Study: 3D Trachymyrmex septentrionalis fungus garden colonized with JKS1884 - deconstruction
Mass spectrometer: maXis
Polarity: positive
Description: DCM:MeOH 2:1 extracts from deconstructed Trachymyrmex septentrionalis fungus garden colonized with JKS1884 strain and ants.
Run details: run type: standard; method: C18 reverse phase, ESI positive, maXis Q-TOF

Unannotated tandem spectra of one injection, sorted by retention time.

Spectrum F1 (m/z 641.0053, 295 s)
[140.0019;5 250.0943;6 291.9088;6 315.0953;6 391.9785;6 393.9777;6 439.1102;5 538.0027;5 540.0057;12 543.0257;8 562.9120;5 601.8857;6 602.0192;100 602.9572;6 603.0309;24 637.9781;5 641.0032;7]

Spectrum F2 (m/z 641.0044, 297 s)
[249.1436;5 260.9012;6 266.9256;4 367.1454;5 455.9911;10 460.9686;6 478.0036;5 526.0656;4 540.0035;8 541.9999;4 565.7557;4 582.0176;5 602.0209;100 603.0195;14 619.9998;5 620.9597;4 622.0276;9 641.0013;9]

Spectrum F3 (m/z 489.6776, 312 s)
[268.0960;10 314.0865;10 319.0953;8 328.1016;32 333.1112;43 334.1104;5 342.1173;100 343.1198;10 489.6768;11]

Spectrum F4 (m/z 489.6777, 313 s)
[268.0964;18 286.1078;9 314.0866;11 319.0939;9 328.1000;36 333.1112;34 334.0945;6 342.1173;100 343.1189;10 388.1063;9 489.6770;7]

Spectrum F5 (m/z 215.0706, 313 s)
[112.9904;12 121.0165;11 131.0575;11 145.1033;12 149.0047;12 162.0888;11 174.0534;12 177.0496;11 184.1075;40 184.8999;15 185.1146;23 188.0651;21 212.1107;100 213.1103;24]

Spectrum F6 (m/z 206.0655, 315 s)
[121.0146;51 139.0301;39 164.0623;49 179.1166;40 184.1143;100 185.1244;38]

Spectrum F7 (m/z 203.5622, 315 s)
[131.0360;100 177.1303;94 187.0964;97]

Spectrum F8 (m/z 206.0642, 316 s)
[143.0238;70 148.0879;100 174.9851;46 196.1221;52]

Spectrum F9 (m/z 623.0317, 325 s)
[125.9926;5 287.9449;4 289.9429;6 291.9389;5 331.9530;14 351.9606;8 353.9534;6 373.9641;4 393.9695;23 395.9678;5 413.9749;16 415.9716;15 455.9861;23 457.9827;6 475.9919;21 477.9897;38 478.9864;4 540.0057;100 541.0050;13 558.0166;34 559.0212;5 623.0316;87]

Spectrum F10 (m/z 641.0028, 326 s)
[161.0972;9 229.0369;11 259.0298;10 293.1931;9 410.0236;10 472.1412;10 479.3695;9 484.9792;11 532.9926;13 538.0233;9 594.9946;13 602.0223;100 603.0320;28 639.3820;10 641.0044;28]

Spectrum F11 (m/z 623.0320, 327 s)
[269.9363;4 287.9463;5 289.9438;8 290.9276;4 291.9384;4 329.9562;4 331.9539;9 351.9601;8 373.9620;4 393.9701;21 413.9760;14 415.9741;13 455.9874;18 457.9815;6 475.9930;23 477.9890;38 478.9854;4 540.0065;100 541.0091;10 558.0169;33 623.0322;84]

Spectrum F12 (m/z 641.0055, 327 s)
[245.1106;9 245.9143;12 253.1559;9 274.8213;9 274.9384;11 332.9736;10 336.1291;9 337.2055;11 531.2418;9 583.0873;9 602.0238;100 602.8361;10 603.0237;13 640.9963;12]
